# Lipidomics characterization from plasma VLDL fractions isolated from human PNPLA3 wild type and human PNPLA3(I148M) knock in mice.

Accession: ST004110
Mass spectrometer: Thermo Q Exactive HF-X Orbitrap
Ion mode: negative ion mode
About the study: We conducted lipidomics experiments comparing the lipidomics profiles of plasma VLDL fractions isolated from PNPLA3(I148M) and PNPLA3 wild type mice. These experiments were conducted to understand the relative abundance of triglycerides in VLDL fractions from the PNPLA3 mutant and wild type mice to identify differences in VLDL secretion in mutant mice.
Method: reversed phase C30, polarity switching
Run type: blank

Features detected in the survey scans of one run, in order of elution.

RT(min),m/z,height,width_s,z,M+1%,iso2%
25.18,317.2320,1.1e5,6,-,-,-
25.19,876.8849,1.4e5,30,-,-,-
25.19,933.9230,1.3e5,6,-,-,-
25.19,511.4553,1.2e5,14,-,-,-
25.19,287.0696,1.0e5,14,-,-,-
25.21,442.8952,1.9e5,11,-,-,-
25.21,1229.0549,1.9e5,7,-,-,-
25.21,1145.9656,1.8e5,6,-,-,-
25.21,821.7969,1.7e5,16,-,-,-
25.21,595.5294,1.5e5,27,-,-,-
25.21,282.0983,1.4e5,9,-,-,-
25.21,318.0858,1.3e5,10,-,-,-
25.21,498.4237,1.3e5,6,-,-,-
25.21,247.7953,1.2e5,6,-,-,-
25.21,732.7696,1.1e5,9,-,-,-
25.21,763.6061,1.0e5,10,-,-,-
25.22,314.1091,1.7e5,18,-,-,-
25.22,656.9487,1.6e5,31,-,-,-
25.22,588.8353,1.4e5,27,-,-,-
25.22,544.9674,1.3e5,12,-,-,-
25.24,847.8485,2.2e5,5,-,-,-
25.24,1266.9842,2.1e5,10,-,-,-
25.24,744.5990,1.7e5,9,-,-,-
25.24,582.5373,1.5e5,8,-,-,-
25.24,989.9858,1.5e5,8,-,-,-
25.24,399.9602,1.5e5,14,-,-,-
25.24,249.2197,1.4e5,16,-,-,-
25.24,798.6077,1.3e5,16,-,-,-
25.24,665.6499,1.3e5,4,-,-,-
25.24,400.1089,1.0e5,7,-,-,-
25.25,526.4543,1.7e5,16,-,-,-
25.25,317.0970,1.6e5,7,-,-,-
25.25,594.9640,1.6e5,10,-,-,-
25.25,215.1282,1.3e5,10,-,-,-
25.25,301.5246,1.2e5,22,-,-,-
25.25,504.8763,1.1e5,9,-,-,-
25.25,470.9135,1.1e5,6,-,-,-
25.25,644.9614,1.0e5,6,-,-,-
25.26,218.0780,1.6e5,82,-,-,-
25.26,246.9776,1.3e5,10,-,-,-
25.26,245.9891,1.3e5,6,-,-,-
25.26,757.6486,1.2e5,5,-,-,-
25.28,515.4560,1.7e5,11,-,-,-
25.28,253.0889,1.7e5,7,-,-,-
25.28,229.9374,1.1e5,15,-,-,-
25.28,241.0945,1.1e5,12,-,-,-
25.28,300.0815,9.2e4,13,-,-,-
25.29,248.9495,2.3e5,6,-,-,-
25.29,794.9526,1.7e5,7,-,-,-
25.29,383.3535,1.4e5,4,-,-,-
25.29,289.2008,1.2e5,3,-,-,-
25.29,213.0991,1.2e5,14,-,-,-
25.29,315.0820,1.1e5,13,-,-,-
25.29,227.1152,1.1e5,10,-,-,-
25.29,243.0605,8.9e4,11,-,-,-
25.31,278.1110,2.2e5,14,-,-,-
25.31,204.9401,1.0e5,16,-,-,-
25.31,421.9427,1.0e5,6,-,-,-
25.32,315.1426,2.3e5,9,-,-,-
25.32,258.1212,2.0e5,10,-,-,-
25.32,374.9072,1.8e5,15,-,-,-
25.32,381.1507,1.5e5,10,-,-,-
25.32,273.1206,1.4e5,10,-,-,-
25.32,385.1470,1.3e5,8,-,-,-
25.32,246.1212,1.1e5,5,-,-,-
25.32,361.1488,1.0e5,6,-,-,-
25.32,245.1256,9.8e4,6,-,-,-
25.32,230.0415,8.3e4,13,-,-,-
25.34,347.1687,2.9e5,5,-,-,-
25.34,724.8745,2.6e5,6,-,-,-
25.34,397.1462,2.5e5,6,-,-,-
25.34,311.0977,2.4e5,5,-,-,-
25.34,229.9159,2.4e5,15,-,-,-
25.34,439.8891,2.1e5,6,-,-,-
25.34,390.8710,2.0e5,12,-,-,-
25.34,792.8609,1.9e5,4,-,-,-
25.34,375.0983,1.8e5,5,-,-,-
25.34,344.1192,1.8e5,7,-,-,-
25.34,514.8936,1.7e5,11,-,-,-
25.34,356.1196,1.7e5,6,-,-,-
25.34,229.1307,1.5e5,3,-,-,-
25.34,275.1369,1.3e5,9,-,-,-
25.34,266.9103,1.3e5,10,-,-,-
25.34,1305.9554,1.3e5,17,-,-,-
25.34,402.8854,1.2e5,5,-,-,-
25.34,336.9420,1.2e5,7,-,-,-
25.34,300.1316,1.1e5,10,-,-,-
25.34,208.0726,1.1e5,14,-,-,-
25.34,276.1314,1.1e5,9,-,-,-
25.34,202.9180,1.0e5,13,-,-,-
25.34,286.1160,1.0e5,7,-,-,-
25.34,357.1901,9.9e4,4,-,-,-
25.34,503.8829,8.9e4,5,-,-,-
25.34,327.0930,8.9e4,5,-,-,-
25.35,301.1634,2.3e5,5,-,-,-
25.35,371.9015,2.2e5,7,-,-,-
25.35,446.9064,2.1e5,7,-,-,-
25.35,287.1477,2.1e5,7,-,-,-
25.35,333.1534,1.9e5,7,-,-,-
25.35,411.1618,1.8e5,6,-,-,-
25.35,379.1507,1.7e5,7,-,-,-
25.35,441.1723,1.7e5,6,-,-,-
25.35,439.1566,1.6e5,6,-,-,-
25.35,321.1319,1.4e5,4,-,-,-
25.35,363.0042,1.4e5,6,-,-,-
25.35,304.1267,1.4e5,9,-,-,-
25.35,373.1476,1.4e5,7,-,-,-
25.35,860.8493,1.3e5,6,-,-,-
25.35,361.1848,1.3e5,4,-,-,-
25.35,536.8855,1.3e5,8,-,-,-
25.35,356.1694,1.3e5,6,-,-,-
25.35,413.1412,1.2e5,6,-,-,-
25.35,349.1404,1.2e5,11,-,-,-
25.35,363.8763,1.2e5,11,-,-,-
25.35,250.9810,1.1e5,16,-,-,-
25.35,484.1779,1.0e5,5,-,-,-
25.35,650.8688,1.0e5,7,-,-,-
25.35,345.1536,1.0e5,7,-,-,-
25.35,233.1256,1.0e5,7,-,-,-
25.35,455.2020,1.0e5,6,-,-,-
25.35,412.8526,9.7e4,6,3,81,-
25.35,416.1905,9.3e4,3,-,-,-
25.35,227.9003,9.0e4,6,-,-,-
25.35,430.9916,8.5e4,5,-,-,-
25.37,371.1688,2.8e5,8,-,-,-
25.37,332.9225,2.4e5,4,-,-,-
25.37,427.2064,2.3e5,6,-,-,-
25.37,430.9284,2.2e5,6,-,-,-
25.37,468.8974,2.1e5,4,-,-,-
25.37,386.1799,1.9e5,7,-,-,-
25.37,369.1534,1.9e5,4,-,-,-
25.37,367.9071,1.9e5,9,-,-,-
25.37,295.0161,1.8e5,6,-,-,-
25.37,385.1846,1.8e5,5,-,-,-
25.37,373.1848,1.6e5,4,-,-,-
25.37,339.1792,1.5e5,5,-,-,-
25.37,285.9675,1.5e5,10,-,-,-
25.37,443.2015,1.5e5,4,-,-,-
25.37,498.9166,1.5e5,6,-,-,-
25.37,604.8731,1.5e5,4,-,-,-
25.37,582.8811,1.3e5,5,-,-,-
25.37,469.1667,1.2e5,4,-,-,-
25.37,270.1211,1.2e5,4,-,-,-
25.37,425.1411,1.2e5,6,-,-,-
25.37,328.9044,1.2e5,5,-,-,-
25.37,473.2121,1.1e5,3,-,-,-
25.37,487.2277,1.1e5,4,-,-,-
25.37,370.1849,1.0e5,5,-,-,-
25.37,507.8766,9.7e4,5,-,-,-
25.37,634.8922,9.3e4,4,-,-,-
25.37,383.1687,9.2e4,5,-,-,-
25.37,525.2046,9.1e4,5,-,-,-
25.37,566.9039,9.0e4,7,-,-,-
25.38,457.2173,2.6e5,5,-,-,-
25.38,429.1729,2.5e5,7,-,-,-
25.38,296.1355,2.3e5,5,-,-,-
25.38,341.1584,2.2e5,9,-,-,-
25.38,264.9346,2.0e5,6,-,-,-
25.38,327.1429,1.9e5,8,-,-,-
25.38,325.1636,1.8e5,6,-,-,-
25.38,303.9139,1.7e5,9,-,-,-
25.38,400.9098,1.6e5,5,-,-,-
25.38,276.9735,1.5e5,5,-,-,-
25.38,355.1742,1.5e5,7,-,-,-
25.38,441.2223,1.5e5,5,-,-,-
25.38,1633.9485,1.4e5,28,-,-,-
25.38,401.1794,1.4e5,8,-,-,-
25.38,439.2064,1.4e5,6,-,-,-
25.38,1533.9542,1.3e5,14,-,-,-
25.38,401.1412,1.3e5,10,-,-,-
25.38,411.2116,1.1e5,4,-,-,-
25.38,254.9168,1.1e5,5,-,-,-
25.38,200.9191,1.1e5,20,-,-,-
25.38,236.1141,1.1e5,5,-,-,-
25.38,323.1477,1.0e5,5,-,-,-
25.38,472.1783,9.8e4,3,-,-,-
25.38,384.1643,9.6e4,8,-,-,-
25.38,301.1527,9.2e4,7,-,-,-
25.38,398.1792,9.0e4,5,-,-,-
25.38,368.1688,8.8e4,6,-,-,-
25.38,303.1320,8.2e4,5,-,-,-
25.40,1733.9422,2.0e5,28,-,-,-
25.40,441.1361,1.7e5,9,-,-,-
25.40,259.1051,1.7e5,11,-,-,-
25.40,1833.9343,1.4e5,15,-,-,-
25.40,387.1641,1.4e5,8,-,-,-
25.40,273.0847,1.4e5,6,-,-,-
25.40,555.2151,1.3e5,3,-,-,-
25.40,1205.9609,1.2e5,9,-,-,-
25.40,260.9162,1.0e5,9,-,-,-
25.40,303.8871,9.3e4,18,-,-,-
25.41,232.9317,1.9e5,32,-,-,-
25.41,1405.9465,9.9e4,10,-,-,-
25.41,356.9246,9.0e4,7,-,-,-
25.42,288.9367,2.3e5,5,-,-,-
25.42,236.9300,2.1e5,21,-,-,-
25.42,272.9595,1.1e5,11,-,-,-
25.44,228.9056,1.9e5,9,-,-,-
25.44,224.8799,1.7e5,19,-,-,-
25.44,245.0891,8.7e4,7,-,-,-
25.49,222.8782,2.5e5,19,-,-,-
25.49,259.9361,2.2e5,22,-,-,-
25.49,248.9449,1.7e5,7,-,-,-
25.49,219.8784,1.5e5,27,-,-,-
25.49,249.0234,1.1e5,15,-,-,-
25.49,218.8778,1.1e5,10,-,-,-
25.50,220.8775,1.6e5,18,-,-,-
25.50,288.1403,1.3e5,10,-,-,-
25.50,221.8788,1.2e5,11,-,-,-
25.50,224.8461,9.1e4,8,-,-,-
25.52,248.9494,1.5e5,25,-,-,-
25.52,213.9185,1.1e5,12,-,-,-
25.59,249.2132,9.4e4,12,-,-,-
25.64,216.8795,1.4e5,24,-,-,-
25.64,248.9451,1.3e5,23,-,-,-
25.67,249.0504,2.7e5,13,-,-,-
25.69,217.1122,8.2e4,28,-,-,-
25.70,225.8972,2.7e5,4,-,-,-
25.70,357.0625,2.3e5,8,-,-,-
25.70,352.8543,1.7e5,5,-,-,-
25.70,215.8683,1.5e5,8,-,-,-
25.70,303.9139,1.2e5,3,-,-,-
25.70,217.8654,1.0e5,5,-,-,-
25.70,285.9091,8.4e4,16,-,-,-
25.72,204.9566,1.7e5,76,-,-,-
25.75,440.8896,1.3e5,44,-,-,-
25.75,502.8604,1.1e5,15,-,-,-
25.75,226.9178,9.4e4,22,-,-,-
25.76,372.9019,2.2e5,40,-,-,-
25.76,434.8725,1.1e5,29,-,-,-
25.76,508.8767,9.4e4,32,-,-,-
25.76,570.8476,8.6e4,20,-,-,-
25.78,249.0421,2.3e5,3,-,-,-
25.78,203.0600,2.2e5,27,1,13,-
25.98,229.1444,1.1e5,27,-,-,-
26.07,215.1285,1.3e5,30,-,-,-
26.08,249.0490,2.8e5,25,-,-,-
26.12,248.8980,2.4e5,9,-,-,-
26.19,209.0453,9.0e4,8,-,-,-
26.41,265.1480,1.1e5,30,-,-,-
26.51,249.0489,2.0e5,39,-,-,-
26.73,248.9973,8.3e4,5,-,-,-
26.74,224.8469,8.8e4,15,-,-,-
26.93,383.0778,2.9e5,5,-,-,-
26.93,401.0880,2.5e5,5,1,23,-
26.93,209.0453,1.6e5,5,-,-,-
26.93,313.0723,1.5e5,4,-,-,-
26.99,248.9055,1.3e5,16,-,-,-
27.17,248.7304,1.1e5,9,-,-,-
27.44,248.9047,2.6e5,16,-,-,-
27.44,249.0490,2.4e5,12,-,-,-
27.47,232.9316,2.1e5,5,-,-,-
27.47,248.8500,1.9e5,28,-,-,-
27.47,225.8971,1.7e5,5,-,-,-
27.47,303.9140,1.5e5,8,-,-,-
27.47,236.9296,1.5e5,5,-,-,-
27.47,326.8658,1.5e5,12,-,-,-
27.47,250.8475,1.2e5,8,-,-,-
27.47,209.9264,8.8e4,6,-,-,-
27.54,224.8459,9.2e4,30,-,-,-
27.60,248.9973,1.2e5,26,-,-,-
27.62,248.8977,2.7e5,11,-,-,-
27.71,256.8811,8.5e4,54,-,-,-
27.73,249.0494,2.2e5,4,-,-,-
27.74,209.0453,2.5e5,4,-,-,-
27.74,313.0722,1.7e5,6,-,-,-
27.74,505.1152,1.3e5,6,-,-,-
27.74,575.1202,1.1e5,7,-,-,-
27.77,248.8970,2.0e5,4,-,-,-
27.86,249.2131,8.2e4,19,-,-,-
27.89,505.1151,9.7e4,5,-,-,-
27.91,1733.9415,8.6e4,33,-,-,-
27.92,249.0020,1.5e5,25,-,-,-
27.98,225.8971,1.2e5,5,-,-,-
28.00,224.8462,9.4e4,18,-,-,-
28.07,401.0883,2.0e5,6,-,-,-
28.07,313.0723,8.9e4,8,-,-,-
28.09,248.9450,1.6e5,22,-,-,-
28.10,236.9297,9.9e4,12,-,-,-
28.12,249.0062,1.6e5,59,-,-,-
28.13,352.8543,1.6e5,4,-,-,-
28.13,1766.9472,9.3e4,23,-,-,-
28.25,249.2137,9.2e4,23,-,-,-
28.28,248.9538,2.1e5,10,-,-,-
28.28,248.9973,1.4e5,49,-,-,-
28.45,249.0500,2.8e5,13,-,-,-
28.60,383.0777,1.9e5,6,-,-,-
28.60,401.0881,1.5e5,8,-,-,-
28.60,236.9295,9.4e4,22,-,-,-
28.66,248.9973,1.5e5,16,-,-,-
28.66,224.8522,9.5e4,8,-,-,-
28.68,248.9406,1.6e5,56,-,-,-
28.68,249.0022,1.6e5,17,-,-,-
28.72,236.9293,8.6e4,6,-,-,-
28.93,249.0501,2.3e5,8,-,-,-
